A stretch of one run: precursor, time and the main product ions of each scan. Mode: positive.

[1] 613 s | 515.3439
99.043 : 69
183.028 : 55
212.243 : 48
231.023 : 52
256.263 : 50
346.300 : 76
411.255 : 45
412.266 : 48
430.982 : 50
431.233 : 74
469.318 : 74
470.312 : 62
512.165 : 60
513.414 : 100

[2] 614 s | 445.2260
333.138 : 26
341.196 : 19
356.062 : 20
399.231 : 26
400.238 : 30
403.168 : 20
442.196 : 28
443.295 : 100
443.340 : 90

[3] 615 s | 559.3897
123.077 : 67
145.085 : 58
392.991 : 36
469.306 : 49
470.322 : 53
514.362 : 51
515.301 : 42
515.326 : 44
516.312 : 100
520.940 : 47
556.062 : 56
556.424 : 38

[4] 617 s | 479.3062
98.983 : 44
124.935 : 100
155.041 : 47
204.998 : 31
276.927 : 62
340.158 : 40
341.212 : 65
411.197 : 31
414.232 : 69
436.363 : 44
437.967 : 29
477.270 : 35

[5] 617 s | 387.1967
80.951 : 6
90.976 : 9
283.150 : 6
339.340 : 8
341.193 : 5
385.259 : 57
387.200 : 100

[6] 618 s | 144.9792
121.967 : 100
123.963 : 8
131.962 : 19
144.981 : 43

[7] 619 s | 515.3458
80.947 : 2
101.074 : 4
171.139 : 5
256.266 : 2
328.981 : 2
349.211 : 2
383.068 : 3
469.313 : 6
501.479 : 3
512.516 : 6
513.475 : 7
513.521 : 4
513.708 : 3
515.352 : 100

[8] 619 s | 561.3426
87.042 : 4
123.083 : 4
133.094 : 4
203.027 : 4
243.125 : 4
311.295 : 4
469.299 : 6
493.017 : 4
515.314 : 12
559.381 : 100
559.515 : 25

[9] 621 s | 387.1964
318.996 : 6
341.135 : 6
341.195 : 29
342.195 : 5
351.379 : 9
385.259 : 11
385.286 : 20
387.196 : 100

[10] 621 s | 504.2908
306.253 : 41
311.181 : 33
399.234 : 29
400.233 : 29
411.291 : 67
439.192 : 48
457.281 : 100
458.268 : 52
458.472 : 44
465.014 : 37
501.325 : 48
501.387 : 54
502.291 : 43
502.350 : 49

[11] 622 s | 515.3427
124.938 : 60
128.108 : 88
141.126 : 71
177.118 : 69
257.265 : 67
283.268 : 60
355.192 : 93
447.266 : 60
450.997 : 74
469.312 : 100
470.282 : 74
473.267 : 69
512.283 : 95
513.230 : 67

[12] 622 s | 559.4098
87.043 : 48
168.106 : 37
242.288 : 38
261.118 : 32
277.143 : 32
391.159 : 29
393.202 : 29
501.301 : 49
515.305 : 100
517.317 : 32
528.347 : 49
555.979 : 46
556.381 : 86
557.390 : 94

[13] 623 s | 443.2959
90.978 : 35
311.138 : 23
316.190 : 25
370.242 : 33
387.211 : 23
399.239 : 54
403.979 : 44
404.953 : 24
440.380 : 25
441.257 : 53
441.303 : 46
443.293 : 100

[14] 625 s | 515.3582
242.283 : 7
283.264 : 7
286.051 : 6
321.156 : 9
411.278 : 5
452.996 : 6
469.326 : 5
470.307 : 5
512.501 : 5
513.254 : 6
513.337 : 14
515.352 : 100

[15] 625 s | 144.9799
121.966 : 100
131.961 : 22
144.982 : 27

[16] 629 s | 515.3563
80.948 : 4
89.061 : 5
133.091 : 4
142.065 : 6
146.909 : 6
295.188 : 7
313.193 : 4
369.228 : 5
427.279 : 8
469.317 : 7
470.322 : 4
492.986 : 4
512.501 : 4
515.359 : 100

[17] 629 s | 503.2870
80.948 : 6
256.260 : 5
298.973 : 4
337.170 : 5
392.366 : 4
415.238 : 4
434.781 : 6
437.190 : 3
457.271 : 11
458.280 : 9
501.274 : 6
501.332 : 17
501.378 : 9
503.281 : 100

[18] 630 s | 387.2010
127.055 : 5
283.155 : 8
318.990 : 6
341.191 : 27
385.261 : 23
387.200 : 100

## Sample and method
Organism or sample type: Homo sapiens
Mass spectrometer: maXis impact HD
Run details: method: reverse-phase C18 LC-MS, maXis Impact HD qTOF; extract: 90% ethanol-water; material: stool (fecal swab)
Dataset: American Gut Phase 1 - Metabolomics
Accession: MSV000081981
